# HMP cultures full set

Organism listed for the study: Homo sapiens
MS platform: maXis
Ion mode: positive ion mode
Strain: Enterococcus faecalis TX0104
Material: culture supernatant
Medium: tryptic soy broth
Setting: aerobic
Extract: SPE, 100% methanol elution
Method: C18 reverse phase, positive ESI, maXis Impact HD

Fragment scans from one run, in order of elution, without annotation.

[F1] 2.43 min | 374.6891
Peak | m/z | RelativeIntensity
1 | 84.0368 | 12
2 | 84.0741 | 8
3 | 102.0494 | 10
4 | 104.0469 | 11
5 | 120.0740 | 9
6 | 122.0549 | 10
7 | 129.0969 | 10
8 | 130.0809 | 11
9 | 147.1090 | 20
10 | 167.0786 | 74
11 | 168.0824 | 6
12 | 185.0902 | 36
13 | 215.0835 | 10
14 | 217.1317 | 17
15 | 226.1539 | 11
16 | 233.0941 | 42
17 | 244.1647 | 100
18 | 245.1484 | 16

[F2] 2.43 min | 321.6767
Peak | m/z | RelativeIntensity
1 | 84.0363 | 32
2 | 84.0712 | 7
3 | 86.0887 | 78
4 | 98.0534 | 11
5 | 102.0465 | 13
6 | 115.0809 | 41
7 | 116.0667 | 13
8 | 118.0826 | 18
9 | 120.0736 | 24
10 | 129.0620 | 10
11 | 143.1145 | 100
12 | 167.0794 | 9
13 | 171.1127 | 14
14 | 198.1214 | 15
15 | 211.1393 | 7
16 | 223.1066 | 13
17 | 226.1175 | 36
18 | 229.1150 | 12

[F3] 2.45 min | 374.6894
Peak | m/z | RelativeIntensity
1 | 84.0733 | 18
2 | 86.0890 | 100
3 | 102.0490 | 15
4 | 104.0474 | 19
5 | 116.0641 | 10
6 | 131.1139 | 10
7 | 147.1099 | 20
8 | 167.0788 | 43
9 | 185.0909 | 21
10 | 215.1405 | 14
11 | 217.1320 | 14
12 | 233.0953 | 22
13 | 242.1478 | 33
14 | 243.1331 | 30
15 | 244.1638 | 82
16 | 245.1481 | 12
17 | 245.1675 | 13
18 | 260.1628 | 13

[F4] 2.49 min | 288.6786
Peak | m/z | RelativeIntensity
1 | 83.0521 | 4
2 | 86.0894 | 21
3 | 87.0927 | 3
4 | 95.0547 | 3
5 | 110.0656 | 100
6 | 111.0670 | 5
7 | 116.0654 | 65
8 | 117.0672 | 4
9 | 138.0625 | 3
10 | 161.1047 | 4
11 | 178.1309 | 25
12 | 179.1331 | 2
13 | 181.1077 | 2
14 | 206.1261 | 3
15 | 223.1535 | 36
16 | 224.1576 | 7
17 | 251.1493 | 44
18 | 252.1533 | 7

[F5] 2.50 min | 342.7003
Peak | m/z | RelativeIntensity
1 | 86.0894 | 98
2 | 87.0478 | 9
3 | 87.0933 | 5
4 | 102.0489 | 12
5 | 133.0561 | 22
6 | 185.1622 | 20
7 | 211.1438 | 5
8 | 213.0843 | 52
9 | 213.1571 | 8
10 | 214.0880 | 6
11 | 214.1488 | 10
12 | 215.1373 | 46
13 | 216.1415 | 5
14 | 229.1536 | 21
15 | 230.1116 | 49
16 | 243.1327 | 100
17 | 244.1357 | 12
18 | 340.1866 | 5

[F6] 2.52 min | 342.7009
Peak | m/z | RelativeIntensity
1 | 86.0898 | 100
2 | 87.0487 | 7
3 | 102.0499 | 8
4 | 133.0569 | 16
5 | 183.1456 | 6
6 | 185.1623 | 25
7 | 211.1443 | 6
8 | 213.0861 | 43
9 | 213.1582 | 16
10 | 214.1490 | 6
11 | 215.1378 | 32
12 | 229.1547 | 16
13 | 230.1119 | 45
14 | 231.1142 | 5
15 | 231.1720 | 4
16 | 243.1333 | 100
17 | 244.1361 | 10
18 | 340.1903 | 6

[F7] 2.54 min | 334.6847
Peak | m/z | RelativeIntensity
1 | 86.0892 | 39
2 | 88.0327 | 6
3 | 125.0660 | 11
4 | 141.0982 | 11
5 | 156.0993 | 19
6 | 167.0789 | 20
7 | 183.1470 | 7
8 | 184.1041 | 16
9 | 195.0731 | 9
10 | 201.1215 | 100
11 | 202.1248 | 10
12 | 212.1016 | 56
13 | 213.1022 | 5
14 | 229.1170 | 7
15 | 229.1531 | 50
16 | 230.1569 | 6
17 | 239.1386 | 5
18 | 309.1477 | 8

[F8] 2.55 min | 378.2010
Peak | m/z | RelativeIntensity
1 | 84.0376 | 10
2 | 86.0897 | 100
3 | 115.0812 | 16
4 | 120.0771 | 10
5 | 125.0669 | 14
6 | 157.0571 | 11
7 | 167.0797 | 15
8 | 175.0669 | 17
9 | 183.1444 | 28
10 | 184.1071 | 17
11 | 203.0653 | 16
12 | 211.1425 | 19
13 | 212.1035 | 60
14 | 229.1534 | 71
15 | 230.1547 | 12
16 | 244.1309 | 11
17 | 263.1390 | 23
18 | 316.1551 | 16

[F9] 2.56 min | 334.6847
Peak | m/z | RelativeIntensity
1 | 86.0892 | 43
2 | 88.0317 | 5
3 | 125.0662 | 9
4 | 141.0979 | 9
5 | 156.0991 | 17
6 | 167.0786 | 20
7 | 183.1495 | 6
8 | 184.1047 | 12
9 | 195.0742 | 7
10 | 201.1218 | 100
11 | 202.1256 | 8
12 | 212.1009 | 47
13 | 213.1038 | 7
14 | 229.1173 | 6
15 | 229.1530 | 49
16 | 230.1550 | 8
17 | 309.1475 | 8
18 | 326.1684 | 5

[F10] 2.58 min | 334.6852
Peak | m/z | RelativeIntensity
1 | 86.0896 | 40
2 | 88.0343 | 10
3 | 125.0688 | 15
4 | 142.0809 | 7
5 | 156.0995 | 19
6 | 167.0788 | 22
7 | 183.1423 | 13
8 | 195.0708 | 11
9 | 201.1206 | 100
10 | 202.1275 | 10
11 | 211.1466 | 8
12 | 212.1008 | 85
13 | 229.1526 | 78
14 | 230.1494 | 9
15 | 239.1357 | 9
16 | 244.1270 | 7
17 | 264.1372 | 8
18 | 267.0591 | 8

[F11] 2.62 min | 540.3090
Peak | m/z | RelativeIntensity
1 | 86.0897 | 21
2 | 120.0769 | 7
3 | 155.1145 | 11
4 | 183.1481 | 9
5 | 185.1593 | 6
6 | 195.1103 | 7
7 | 200.1375 | 36
8 | 201.1257 | 7
9 | 211.1406 | 10
10 | 213.1578 | 6
11 | 215.1366 | 100
12 | 216.1404 | 8
13 | 228.1325 | 15
14 | 229.1530 | 7
15 | 316.1852 | 7
16 | 342.2010 | 6
17 | 409.2432 | 6
18 | 417.7355 | 8

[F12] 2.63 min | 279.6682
Peak | m/z | RelativeIntensity
1 | 86.0911 | 53
2 | 98.0563 | 16
3 | 120.0755 | 100
4 | 136.0713 | 10
5 | 166.0813 | 38
6 | 167.0798 | 13
7 | 169.1289 | 25
8 | 171.1441 | 33
9 | 182.1140 | 12
10 | 183.1218 | 27
11 | 197.1285 | 13
12 | 199.1423 | 26
13 | 201.1219 | 11
14 | 214.1274 | 16
15 | 228.1331 | 10
16 | 238.1418 | 11
17 | 263.1395 | 13
18 | 264.1391 | 13

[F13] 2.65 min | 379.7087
Peak | m/z | RelativeIntensity
1 | 84.0379 | 18
2 | 86.0877 | 10
3 | 102.0485 | 42
4 | 118.0815 | 100
5 | 120.0745 | 34
6 | 141.0994 | 15
7 | 143.1140 | 73
8 | 171.1112 | 42
9 | 199.1065 | 33
10 | 217.1321 | 94
11 | 227.1021 | 60
12 | 229.1156 | 31
13 | 245.1285 | 84
14 | 268.1633 | 53
15 | 316.1636 | 12
16 | 326.1743 | 16
17 | 342.1866 | 11
18 | 344.1812 | 73

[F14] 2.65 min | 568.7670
Peak | m/z | RelativeIntensity
1 | 86.0895 | 45
2 | 102.0487 | 24
3 | 127.0820 | 18
4 | 132.0982 | 22
5 | 141.0976 | 27
6 | 186.1218 | 100
7 | 187.1068 | 36
8 | 201.1201 | 45
9 | 215.1379 | 19
10 | 229.1529 | 65
11 | 230.1127 | 99
12 | 284.1204 | 30
13 | 326.2080 | 22
14 | 340.1847 | 19
15 | 397.2035 | 19
16 | 413.2241 | 35
17 | 413.7218 | 22
18 | 496.2771 | 23

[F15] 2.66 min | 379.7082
Peak | m/z | RelativeIntensity
1 | 84.0359 | 16
2 | 102.0488 | 43
3 | 118.0813 | 100
4 | 120.0757 | 48
5 | 141.0983 | 19
6 | 143.1144 | 65
7 | 171.1090 | 57
8 | 194.1211 | 21
9 | 199.1056 | 44
10 | 217.1330 | 70
11 | 227.1013 | 60
12 | 229.1169 | 25
13 | 245.1273 | 83
14 | 268.1659 | 66
15 | 269.1669 | 13
16 | 326.1716 | 38
17 | 344.1807 | 88
18 | 378.1988 | 14

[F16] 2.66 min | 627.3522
Peak | m/z | RelativeIntensity
1 | 86.0893 | 32
2 | 116.0676 | 34
3 | 126.0520 | 27
4 | 127.0762 | 29
5 | 155.0771 | 85
6 | 217.1342 | 24
7 | 229.1516 | 78
8 | 230.1577 | 26
9 | 244.1299 | 29
10 | 286.1780 | 29
11 | 326.2073 | 33
12 | 342.2400 | 26
13 | 360.1918 | 41
14 | 383.2288 | 91
15 | 384.2173 | 32
16 | 399.2019 | 25
17 | 415.2208 | 24
18 | 627.3572 | 100

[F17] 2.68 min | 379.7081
Peak | m/z | RelativeIntensity
1 | 86.0917 | 23
2 | 102.0485 | 46
3 | 118.0814 | 50
4 | 120.0758 | 82
5 | 143.1149 | 100
6 | 157.0580 | 22
7 | 171.1070 | 53
8 | 217.1316 | 85
9 | 227.1025 | 64
10 | 229.1180 | 44
11 | 229.1583 | 28
12 | 230.1539 | 22
13 | 244.1231 | 22
14 | 245.1261 | 65
15 | 268.1628 | 47
16 | 326.1707 | 28
17 | 344.1778 | 81
18 | 378.2009 | 23

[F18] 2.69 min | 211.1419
Peak | m/z | RelativeIntensity
1 | 84.9482 | 2
2 | 86.0900 | 12
3 | 99.0884 | 5
4 | 104.9921 | 4
5 | 114.0820 | 4
6 | 127.0854 | 2
7 | 128.0838 | 3
8 | 132.9170 | 2
9 | 133.0821 | 3
10 | 137.0648 | 6
11 | 138.1232 | 14
12 | 154.0483 | 4
13 | 154.0721 | 15
14 | 155.1456 | 3
15 | 160.0167 | 2
16 | 166.0917 | 4
17 | 183.1436 | 9
18 | 211.1422 | 100

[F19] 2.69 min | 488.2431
Peak | m/z | RelativeIntensity
1 | 86.0891 | 9
2 | 116.0653 | 100
3 | 117.0670 | 6
4 | 120.0731 | 6
5 | 130.0464 | 12
6 | 134.0670 | 58
7 | 148.0510 | 6
8 | 150.0911 | 6
9 | 162.0659 | 7
10 | 173.1243 | 16
11 | 183.1450 | 8
12 | 201.1225 | 6
13 | 229.1521 | 27
14 | 230.1589 | 8
15 | 245.1906 | 9
16 | 247.1548 | 21
17 | 263.1378 | 9
18 | 485.2886 | 24

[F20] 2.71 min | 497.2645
Peak | m/z | RelativeIntensity
1 | 91.0494 | 27
2 | 116.0656 | 100
3 | 116.0993 | 18
4 | 127.0909 | 19
5 | 130.0463 | 25
6 | 136.0732 | 31
7 | 158.0633 | 17
8 | 175.0608 | 18
9 | 183.1470 | 61
10 | 210.0771 | 17
11 | 217.0868 | 18
12 | 229.1013 | 18
13 | 229.1538 | 92
14 | 266.1208 | 34
15 | 351.1606 | 22
16 | 351.1991 | 43
17 | 481.1784 | 28
18 | 489.6725 | 18

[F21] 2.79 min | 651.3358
Peak | m/z | RelativeIntensity
1 | 136.0360 | 12
2 | 183.1473 | 14
3 | 184.0958 | 16
4 | 185.0924 | 17
5 | 212.0978 | 23
6 | 213.1587 | 12
7 | 229.1536 | 69
8 | 237.1076 | 12
9 | 244.1288 | 57
10 | 245.1296 | 24
11 | 264.8573 | 13
12 | 287.8787 | 12
13 | 365.0043 | 15
14 | 440.2493 | 100
15 | 441.2567 | 29
16 | 442.2430 | 14
17 | 520.2514 | 17
18 | 648.2824 | 18

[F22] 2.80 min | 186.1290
Peak | m/z | RelativeIntensity
1 | 75.0190 | 8
2 | 86.0914 | 24
3 | 107.0443 | 8
4 | 114.0839 | 10
5 | 115.0467 | 12
6 | 127.0877 | 15
7 | 132.0441 | 14
8 | 133.9610 | 9
9 | 145.0832 | 11
10 | 153.0457 | 15
11 | 156.0871 | 9
12 | 160.0701 | 7
13 | 161.0282 | 11
14 | 161.0659 | 11
15 | 162.0944 | 7
16 | 163.1132 | 100
17 | 181.1148 | 19
18 | 186.1301 | 19

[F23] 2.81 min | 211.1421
Peak | m/z | RelativeIntensity
1 | 85.0578 | 3
2 | 86.0883 | 16
3 | 98.0511 | 5
4 | 100.0712 | 3
5 | 114.0858 | 6
6 | 122.0772 | 2
7 | 126.9204 | 2
8 | 138.1232 | 6
9 | 140.9894 | 2
10 | 154.0727 | 11
11 | 155.1521 | 5
12 | 165.1352 | 3
13 | 167.1586 | 3
14 | 183.1489 | 9
15 | 189.0845 | 3
16 | 194.1308 | 3
17 | 195.0113 | 3
18 | 211.1416 | 100

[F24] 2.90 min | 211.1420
Peak | m/z | RelativeIntensity
1 | 83.0546 | 3
2 | 84.9505 | 4
3 | 86.0902 | 22
4 | 88.0957 | 3
5 | 101.1004 | 4
6 | 113.0643 | 4
7 | 114.0831 | 8
8 | 127.0308 | 3
9 | 137.0644 | 3
10 | 138.1094 | 5
11 | 138.1281 | 10
12 | 154.0730 | 11
13 | 167.9485 | 2
14 | 183.1482 | 12
15 | 185.1594 | 2
16 | 211.1421 | 100

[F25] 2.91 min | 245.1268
Peak | m/z | RelativeIntensity
1 | 86.0863 | 13
2 | 103.0298 | 12
3 | 115.9543 | 12
4 | 120.0821 | 11
5 | 121.0916 | 13
6 | 124.0859 | 8
7 | 135.9968 | 12
8 | 152.0474 | 9
9 | 177.0056 | 11
10 | 181.0933 | 11
11 | 185.0041 | 10
12 | 192.9721 | 14
13 | 197.1278 | 15
14 | 220.9835 | 12
15 | 224.0141 | 12
16 | 234.1419 | 11
17 | 237.0319 | 11
18 | 245.1240 | 100

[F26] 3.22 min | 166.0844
Peak | m/z | RelativeIntensity
1 | 84.9527 | 50
2 | 93.0659 | 18
3 | 102.9617 | 22
4 | 115.9500 | 10
5 | 120.0756 | 100
6 | 124.0910 | 8
7 | 125.9807 | 21
8 | 139.0081 | 10
9 | 139.1164 | 19
10 | 140.0381 | 10
11 | 147.0880 | 8
12 | 148.9291 | 10
13 | 149.0467 | 8
14 | 149.1290 | 7
15 | 153.0012 | 12
16 | 163.0687 | 11
17 | 164.0578 | 11
18 | 166.0804 | 29

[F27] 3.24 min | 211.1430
Peak | m/z | RelativeIntensity
1 | 84.9481 | 2
2 | 86.0878 | 6
3 | 98.0518 | 4
4 | 114.0912 | 5
5 | 125.0667 | 2
6 | 138.1263 | 2
7 | 140.1387 | 2
8 | 141.0210 | 2
9 | 148.1001 | 2
10 | 149.1304 | 2
11 | 155.0745 | 2
12 | 156.1572 | 2
13 | 164.9836 | 2
14 | 172.9720 | 2
15 | 173.0478 | 2
16 | 174.9704 | 2
17 | 183.1464 | 15
18 | 211.1414 | 100

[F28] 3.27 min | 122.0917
Peak | m/z | RelativeIntensity
1 | 81.0247 | 6
2 | 98.0053 | 6
3 | 105.0641 | 100
4 | 106.8866 | 4
5 | 122.0909 | 20

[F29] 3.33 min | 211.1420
Peak | m/z | RelativeIntensity
1 | 86.0892 | 13
2 | 98.0531 | 5
3 | 114.0907 | 4
4 | 127.0808 | 3
5 | 152.0973 | 2
6 | 154.0674 | 11
7 | 155.1479 | 2
8 | 163.0093 | 2
9 | 165.1292 | 3
10 | 167.1537 | 1
11 | 183.1485 | 10
12 | 188.0056 | 4
13 | 190.0556 | 3
14 | 211.1414 | 100

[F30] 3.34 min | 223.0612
Peak | m/z | RelativeIntensity
1 | 136.9892 | 33
2 | 160.9855 | 60
3 | 178.9598 | 100
4 | 190.9985 | 36
5 | 206.9811 | 42
6 | 207.0241 | 47
7 | 208.0297 | 29
8 | 209.0164 | 78
9 | 216.9583 | 27
10 | 218.9556 | 24

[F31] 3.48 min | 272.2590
Peak | m/z | RelativeIntensity
1 | 84.9556 | 17
2 | 115.9545 | 19
3 | 140.9358 | 14
4 | 161.0100 | 17
5 | 169.0009 | 11
6 | 205.9908 | 19
7 | 208.9028 | 11
8 | 212.0242 | 12
9 | 213.1492 | 17
10 | 233.1279 | 13
11 | 234.9346 | 13
12 | 236.1129 | 12
13 | 243.0561 | 15
14 | 250.1390 | 15
15 | 254.2494 | 100
16 | 255.2443 | 17
17 | 256.1416 | 14
18 | 272.2603 | 84

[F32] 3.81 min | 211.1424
Peak | m/z | RelativeIntensity
1 | 86.0892 | 22
2 | 98.0535 | 9
3 | 108.0476 | 4
4 | 114.0850 | 5
5 | 131.9328 | 6
6 | 138.1204 | 4
7 | 143.9889 | 6
8 | 163.0229 | 5
9 | 183.1488 | 13
10 | 184.9296 | 4
11 | 185.9572 | 6
12 | 189.0426 | 6
13 | 193.1601 | 3
14 | 194.9231 | 3
15 | 196.0040 | 4
16 | 196.8874 | 3
17 | 207.1226 | 3
18 | 211.1413 | 100

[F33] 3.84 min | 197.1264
Peak | m/z | RelativeIntensity
1 | 86.0567 | 5
2 | 96.0754 | 4
3 | 98.0572 | 5
4 | 100.0722 | 4
5 | 124.1069 | 9
6 | 149.1049 | 6
7 | 151.9752 | 5
8 | 154.0719 | 17
9 | 166.8871 | 3
10 | 169.1320 | 11
11 | 173.0455 | 8
12 | 185.0868 | 5
13 | 191.0287 | 5
14 | 197.1262 | 100

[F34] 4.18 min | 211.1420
Peak | m/z | RelativeIntensity
1 | 86.0882 | 12
2 | 98.0500 | 5
3 | 103.9706 | 3
4 | 104.9667 | 5
5 | 114.0830 | 4
6 | 138.1237 | 4
7 | 149.0993 | 2
8 | 154.0666 | 6
9 | 155.0759 | 5
10 | 155.1413 | 3
11 | 175.1176 | 4
12 | 183.1478 | 7
13 | 186.9828 | 3
14 | 194.7810 | 5
15 | 194.9607 | 4
16 | 211.1419 | 100

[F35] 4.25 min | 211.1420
Peak | m/z | RelativeIntensity
1 | 86.0907 | 21
2 | 98.0581 | 8
3 | 114.0879 | 9
4 | 118.0614 | 4
5 | 131.9253 | 4
6 | 137.0660 | 4
7 | 138.1219 | 3
8 | 140.0997 | 4
9 | 145.0305 | 3
10 | 152.1297 | 5
11 | 154.0804 | 4
12 | 169.0888 | 5
13 | 183.1464 | 16
14 | 184.1509 | 3
15 | 189.0793 | 5
16 | 211.1426 | 100

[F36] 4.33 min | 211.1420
Peak | m/z | RelativeIntensity
1 | 86.0901 | 18
2 | 98.0513 | 6
3 | 104.9654 | 2
4 | 124.0225 | 3
5 | 128.0661 | 2
6 | 138.1226 | 11
7 | 149.0075 | 2
8 | 154.0705 | 8
9 | 155.0762 | 2
10 | 155.1486 | 1
11 | 163.0017 | 2
12 | 192.9937 | 2
13 | 193.1566 | 2
14 | 194.1151 | 2
15 | 200.9756 | 3
16 | 201.0979 | 3
17 | 211.1440 | 100

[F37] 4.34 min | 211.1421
Peak | m/z | RelativeIntensity
1 | 86.0886 | 33
2 | 87.0919 | 4
3 | 98.0533 | 28
4 | 113.0672 | 4
5 | 114.0865 | 20
6 | 122.0151 | 3
7 | 127.0799 | 6
8 | 138.1234 | 3
9 | 149.9346 | 3
10 | 150.0603 | 6
11 | 153.0659 | 9
12 | 154.0734 | 6
13 | 155.1493 | 4
14 | 156.0786 | 8
15 | 164.0804 | 3
16 | 183.1471 | 12
17 | 185.0172 | 4
18 | 211.1410 | 100

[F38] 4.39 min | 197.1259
Peak | m/z | RelativeIntensity
1 | 74.9187 | 8
2 | 97.0937 | 6
3 | 102.9461 | 5
4 | 115.9465 | 5
5 | 124.1016 | 7
6 | 133.9593 | 8
7 | 134.0784 | 4
8 | 141.1405 | 10
9 | 149.9553 | 5
10 | 150.9709 | 6
11 | 153.0514 | 6
12 | 154.0703 | 21
13 | 155.0715 | 4
14 | 162.0554 | 8
15 | 169.1282 | 5
16 | 170.1330 | 9
17 | 183.0541 | 13
18 | 197.1264 | 100

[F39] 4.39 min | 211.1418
Peak | m/z | RelativeIntensity
1 | 81.0247 | 3
2 | 86.0887 | 8
3 | 98.0508 | 11
4 | 114.0895 | 4
5 | 131.9258 | 5
6 | 138.1256 | 3
7 | 153.0542 | 5
8 | 154.0523 | 4
9 | 154.0647 | 6
10 | 155.0774 | 9
11 | 155.1508 | 3
12 | 166.1095 | 4
13 | 167.1555 | 5
14 | 176.9776 | 3
15 | 180.0167 | 5
16 | 184.0118 | 5
17 | 188.1027 | 5
18 | 211.1417 | 100

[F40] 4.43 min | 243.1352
Peak | m/z | RelativeIntensity
1 | 95.0787 | 5
2 | 110.9733 | 7
3 | 111.1109 | 3
4 | 114.1217 | 3
5 | 154.0746 | 5
6 | 172.1085 | 5
7 | 177.0218 | 3
8 | 181.0866 | 4
9 | 181.1006 | 5
10 | 215.0212 | 5
11 | 217.1317 | 3
12 | 226.1857 | 4
13 | 241.1074 | 5
14 | 243.1350 | 100

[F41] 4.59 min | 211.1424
Peak | m/z | RelativeIntensity
1 | 86.0863 | 18
2 | 98.0540 | 6
3 | 130.9905 | 5
4 | 143.9924 | 4
5 | 155.0721 | 4
6 | 155.9960 | 5
7 | 175.0907 | 4
8 | 177.0639 | 5
9 | 183.1472 | 8
10 | 206.8733 | 4
11 | 211.1408 | 100

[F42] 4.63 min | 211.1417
Peak | m/z | RelativeIntensity
1 | 86.0887 | 11
2 | 87.0933 | 3
3 | 95.0362 | 2
4 | 98.0531 | 9
5 | 114.0846 | 2
6 | 139.0336 | 4
7 | 140.1386 | 3
8 | 143.9953 | 3
9 | 166.1239 | 4
10 | 168.1546 | 4
11 | 168.8644 | 3
12 | 183.1431 | 5
13 | 184.1505 | 2
14 | 189.2361 | 5
15 | 195.9914 | 4
16 | 196.0381 | 4
17 | 199.1612 | 4
18 | 211.1416 | 100

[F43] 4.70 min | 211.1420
Peak | m/z | RelativeIntensity
1 | 86.0887 | 21
2 | 98.0552 | 5
3 | 98.9691 | 5
4 | 114.0845 | 9
5 | 123.0788 | 6
6 | 128.9984 | 3
7 | 138.1206 | 7
8 | 142.0954 | 6
9 | 148.9435 | 3
10 | 151.0196 | 7
11 | 154.0694 | 5
12 | 167.0204 | 6
13 | 168.1319 | 6
14 | 168.9274 | 5
15 | 183.1470 | 12
16 | 187.1511 | 4
17 | 195.1129 | 7
18 | 211.1412 | 100

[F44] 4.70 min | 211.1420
Peak | m/z | RelativeIntensity
1 | 86.0906 | 12
2 | 98.0525 | 8
3 | 115.9998 | 3
4 | 151.0519 | 4
5 | 154.0674 | 2
6 | 155.1137 | 3
7 | 155.1510 | 3
8 | 161.9949 | 2
9 | 162.0140 | 2
10 | 164.1062 | 2
11 | 166.9787 | 3
12 | 167.1203 | 3
13 | 168.0154 | 4
14 | 170.9592 | 3
15 | 174.9862 | 4
16 | 183.1450 | 8
17 | 185.1224 | 3
18 | 211.1416 | 100

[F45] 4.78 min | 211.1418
Peak | m/z | RelativeIntensity
1 | 86.0891 | 13
2 | 98.0556 | 7
3 | 134.1070 | 3
4 | 138.1244 | 4
5 | 143.9941 | 4
6 | 153.0588 | 3
7 | 154.0636 | 10
8 | 155.1481 | 3
9 | 162.0027 | 3
10 | 166.0884 | 3
11 | 169.9767 | 2
12 | 183.1155 | 3
13 | 183.1379 | 4
14 | 186.0222 | 2
15 | 187.0733 | 2
16 | 190.9686 | 3
17 | 196.9748 | 3
18 | 211.1425 | 100

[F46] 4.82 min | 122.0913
Peak | m/z | RelativeIntensity
1 | 79.0485 | 9
2 | 88.9911 | 10
3 | 105.0640 | 100
4 | 122.0919 | 17

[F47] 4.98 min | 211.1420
Peak | m/z | RelativeIntensity
1 | 86.0883 | 21
2 | 95.0650 | 4
3 | 98.0513 | 4
4 | 114.0802 | 8
5 | 125.0750 | 4
6 | 127.0781 | 2
7 | 134.0075 | 3
8 | 136.0942 | 4
9 | 138.1310 | 2
10 | 155.0760 | 3
11 | 155.1418 | 2
12 | 170.9816 | 3
13 | 179.1138 | 4
14 | 183.1482 | 6
15 | 184.1511 | 3
16 | 187.0398 | 3
17 | 195.1347 | 4
18 | 211.1433 | 100

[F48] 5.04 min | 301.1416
Peak | m/z | RelativeIntensity
1 | 83.0748 | 14
2 | 84.9538 | 10
3 | 91.0451 | 18
4 | 111.0350 | 12
5 | 143.1033 | 11
6 | 169.9954 | 15
7 | 201.0148 | 9
8 | 208.1854 | 10
9 | 208.8126 | 9
10 | 217.0289 | 11
11 | 243.0176 | 9
12 | 245.0819 | 10
13 | 249.9605 | 12
14 | 253.1416 | 10
15 | 261.1768 | 9
16 | 277.1067 | 10
17 | 283.0411 | 13
18 | 301.1444 | 100

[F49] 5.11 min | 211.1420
Peak | m/z | RelativeIntensity
1 | 86.0903 | 12
2 | 98.0532 | 10
3 | 114.0358 | 5
4 | 119.9473 | 4
5 | 125.9783 | 3
6 | 138.1233 | 4
7 | 150.0943 | 7
8 | 163.9647 | 5
9 | 171.0217 | 4
10 | 174.9796 | 5
11 | 183.1431 | 14
12 | 184.1494 | 5
13 | 186.9864 | 3
14 | 189.0787 | 6
15 | 211.1413 | 100

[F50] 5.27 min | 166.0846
Peak | m/z | RelativeIntensity
1 | 83.0559 | 10
2 | 84.0753 | 8
3 | 84.9534 | 43
4 | 90.0109 | 8
5 | 102.9644 | 7
6 | 118.9336 | 4
7 | 120.0765 | 100
8 | 120.9771 | 15
9 | 121.0587 | 7
10 | 122.0864 | 4
11 | 124.0820 | 5
12 | 125.0945 | 6
13 | 125.9788 | 16
14 | 133.0489 | 9
15 | 143.9917 | 5
16 | 148.0443 | 7
17 | 149.9367 | 5
18 | 162.0051 | 6

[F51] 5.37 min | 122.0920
Peak | m/z | RelativeIntensity
1 | 79.0471 | 8
2 | 105.0330 | 7
3 | 105.0640 | 100
4 | 106.0697 | 13
5 | 122.0902 | 30

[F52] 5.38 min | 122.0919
Peak | m/z | RelativeIntensity
1 | 85.0195 | 5
2 | 105.0635 | 100
3 | 106.0629 | 12
4 | 117.9493 | 4
5 | 122.0910 | 32

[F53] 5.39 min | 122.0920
Peak | m/z | RelativeIntensity
1 | 81.0275 | 6
2 | 105.0652 | 100
3 | 106.0687 | 17
4 | 119.0222 | 6
5 | 122.0895 | 34

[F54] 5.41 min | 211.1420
Peak | m/z | RelativeIntensity
1 | 86.0896 | 17
2 | 113.0271 | 4
3 | 114.0824 | 4
4 | 125.0679 | 3
5 | 133.0086 | 4
6 | 183.1449 | 10
7 | 184.1519 | 6
8 | 205.0294 | 3
9 | 205.1264 | 5
10 | 207.0489 | 3
11 | 211.1422 | 100

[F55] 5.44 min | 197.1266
Peak | m/z | RelativeIntensity
1 | 74.9182 | 6
2 | 80.9398 | 5
3 | 132.9767 | 6
4 | 135.0040 | 6
5 | 141.1362 | 12
6 | 146.9622 | 6
7 | 153.1408 | 5
8 | 154.9472 | 8
9 | 155.0118 | 6
10 | 155.0775 | 5
11 | 162.9670 | 10
12 | 164.0680 | 9
13 | 168.0710 | 5
14 | 169.1314 | 10
15 | 171.9762 | 6
16 | 173.9726 | 6
17 | 193.0061 | 6
18 | 197.1287 | 100

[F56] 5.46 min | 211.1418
Peak | m/z | RelativeIntensity
1 | 86.0884 | 15
2 | 91.0491 | 7
3 | 98.0532 | 21
4 | 114.0924 | 7
5 | 123.1160 | 7
6 | 126.1255 | 5
7 | 128.9776 | 6
8 | 130.8836 | 3
9 | 146.0915 | 9
10 | 151.0267 | 6
11 | 154.0688 | 17
12 | 168.8592 | 6
13 | 168.8994 | 7
14 | 182.8617 | 6
15 | 183.1487 | 13
16 | 193.9660 | 8
17 | 201.9981 | 5
18 | 211.1406 | 100

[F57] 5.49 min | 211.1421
Peak | m/z | RelativeIntensity
1 | 86.0901 | 12
2 | 97.1039 | 6
3 | 98.0501 | 6
4 | 99.0627 | 4
5 | 114.0868 | 4
6 | 132.9010 | 4
7 | 140.1411 | 7
8 | 153.0634 | 5
9 | 154.0725 | 10
10 | 155.0782 | 3
11 | 178.9775 | 5
12 | 192.0163 | 5
13 | 211.1416 | 100

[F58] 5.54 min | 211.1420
Peak | m/z | RelativeIntensity
1 | 86.0890 | 26
2 | 87.0896 | 10
3 | 98.0507 | 4
4 | 100.0595 | 5
5 | 138.1280 | 9
6 | 139.0408 | 4
7 | 139.0840 | 6
8 | 153.0598 | 6
9 | 155.1411 | 4
10 | 165.9820 | 7
11 | 183.1483 | 4
12 | 199.0400 | 5
13 | 211.1443 | 100

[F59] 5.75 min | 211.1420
Peak | m/z | RelativeIntensity
1 | 86.0902 | 24
2 | 109.0966 | 10
3 | 112.0214 | 5
4 | 114.0877 | 6
5 | 127.0813 | 6
6 | 138.1248 | 8
7 | 151.0330 | 5
8 | 154.0685 | 6
9 | 155.0681 | 5
10 | 176.0838 | 4
11 | 183.1484 | 7
12 | 188.0054 | 4
13 | 211.1440 | 100

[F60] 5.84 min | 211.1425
Peak | m/z | RelativeIntensity
1 | 86.0820 | 5
2 | 98.0525 | 12
3 | 126.1170 | 4
4 | 149.9377 | 5
5 | 154.0703 | 4
6 | 166.1404 | 6
7 | 183.1331 | 4
8 | 199.0889 | 4
9 | 211.1410 | 100

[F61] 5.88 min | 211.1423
Peak | m/z | RelativeIntensity
1 | 84.9532 | 4
2 | 85.0183 | 3
3 | 86.0880 | 16
4 | 95.0746 | 4
5 | 98.0531 | 11
6 | 114.0874 | 11
7 | 125.9814 | 5
8 | 138.1247 | 5
9 | 140.1429 | 4
10 | 165.1233 | 3
11 | 166.0600 | 4
12 | 167.0778 | 4
13 | 167.1231 | 6
14 | 183.1528 | 10
15 | 186.1316 | 4
16 | 211.1410 | 100

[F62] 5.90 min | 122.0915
Peak | m/z | RelativeIntensity
1 | 77.0290 | 4
2 | 79.0470 | 11
3 | 105.0649 | 100
4 | 106.0694 | 18
5 | 122.0899 | 45

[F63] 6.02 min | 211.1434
Peak | m/z | RelativeIntensity
1 | 84.9538 | 4
2 | 86.0878 | 14
3 | 98.0566 | 19
4 | 110.0562 | 4
5 | 114.0868 | 7
6 | 126.1202 | 4
7 | 154.0610 | 6
8 | 168.1518 | 7
9 | 170.1871 | 4
10 | 181.9978 | 4
11 | 185.0078 | 5
12 | 197.0526 | 7
13 | 211.1416 | 100

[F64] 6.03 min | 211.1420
Peak | m/z | RelativeIntensity
1 | 84.9517 | 6
2 | 86.0889 | 17
3 | 87.0906 | 2
4 | 114.0858 | 5
5 | 138.1198 | 3
6 | 139.1282 | 2
7 | 144.0095 | 4
8 | 148.0367 | 4
9 | 154.0685 | 2
10 | 155.1519 | 4
11 | 171.9822 | 2
12 | 183.1459 | 4
13 | 185.9428 | 4
14 | 211.1425 | 100

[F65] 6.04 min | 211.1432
Peak | m/z | RelativeIntensity
1 | 84.0804 | 8
2 | 86.0883 | 14
3 | 131.9216 | 6
4 | 137.0999 | 7
5 | 153.0655 | 5
6 | 154.0712 | 11
7 | 168.1434 | 8
8 | 183.1396 | 4
9 | 185.1415 | 5
10 | 194.1147 | 12
11 | 204.9796 | 5
12 | 205.0342 | 5
13 | 211.1408 | 100

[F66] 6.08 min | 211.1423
Peak | m/z | RelativeIntensity
1 | 86.0891 | 18
2 | 98.0524 | 7
3 | 138.1215 | 15
4 | 141.0974 | 4
5 | 143.9673 | 5
6 | 150.9650 | 6
7 | 153.0645 | 7
8 | 153.1217 | 6
9 | 154.0735 | 7
10 | 156.1576 | 7
11 | 163.9862 | 6
12 | 190.0406 | 7
13 | 211.1398 | 100

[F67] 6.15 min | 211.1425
Peak | m/z | RelativeIntensity
1 | 86.0910 | 25
2 | 98.0376 | 3
3 | 98.0539 | 10
4 | 115.0376 | 5
5 | 134.9371 | 6
6 | 137.0882 | 5
7 | 138.1087 | 6
8 | 153.9346 | 6
9 | 154.0762 | 11
10 | 183.1462 | 7
11 | 211.1412 | 100

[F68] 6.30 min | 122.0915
Peak | m/z | RelativeIntensity
1 | 79.0459 | 17
2 | 105.0627 | 100
3 | 116.9455 | 9
4 | 122.0906 | 20

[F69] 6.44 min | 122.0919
Peak | m/z | RelativeIntensity
1 | 79.0435 | 9
2 | 88.9977 | 12
3 | 95.0416 | 9
4 | 97.9998 | 15
5 | 105.0641 | 100
6 | 106.0677 | 8
7 | 112.0356 | 8
8 | 119.0176 | 9
9 | 122.0900 | 40

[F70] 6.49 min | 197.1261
Peak | m/z | RelativeIntensity
1 | 74.9262 | 4
2 | 95.0859 | 9
3 | 100.0724 | 11
4 | 120.0794 | 6
5 | 153.0646 | 8
6 | 169.1284 | 8
7 | 169.1517 | 10
8 | 170.1325 | 4
9 | 175.1348 | 6
10 | 184.0682 | 10
11 | 190.9860 | 5
12 | 192.9826 | 5
13 | 197.1282 | 100

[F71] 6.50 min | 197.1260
Peak | m/z | RelativeIntensity
1 | 98.0503 | 6
2 | 120.9425 | 5
3 | 137.1251 | 5
4 | 141.1227 | 4
5 | 142.1435 | 12
6 | 154.0681 | 11
7 | 154.9264 | 6
8 | 155.0685 | 7
9 | 165.0056 | 6
10 | 169.1295 | 19
11 | 174.9720 | 6
12 | 182.0202 | 8
13 | 197.1275 | 100

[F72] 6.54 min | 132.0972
Peak | m/z | RelativeIntensity
1 | 86.0894 | 88
2 | 87.9979 | 44
3 | 91.0439 | 64
4 | 97.0027 | 44
5 | 98.0026 | 66
6 | 106.0078 | 95
7 | 107.0044 | 62
8 | 108.8470 | 20
9 | 109.0149 | 28
10 | 110.9110 | 45
11 | 120.0183 | 100
12 | 132.0989 | 20

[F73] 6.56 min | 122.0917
Peak | m/z | RelativeIntensity
1 | 75.9427 | 12
2 | 79.0534 | 5
3 | 97.0236 | 10
4 | 98.9437 | 6
5 | 103.0478 | 11
6 | 105.0639 | 100
7 | 106.0447 | 9
8 | 122.0952 | 7

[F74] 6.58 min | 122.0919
Peak | m/z | RelativeIntensity
1 | 88.0168 | 8
2 | 94.0672 | 6
3 | 98.9418 | 4
4 | 99.0169 | 9
5 | 105.0635 | 100
6 | 105.0855 | 8
7 | 106.0655 | 7
8 | 106.9422 | 7
9 | 107.0107 | 18
10 | 118.9572 | 13
11 | 122.0891 | 11
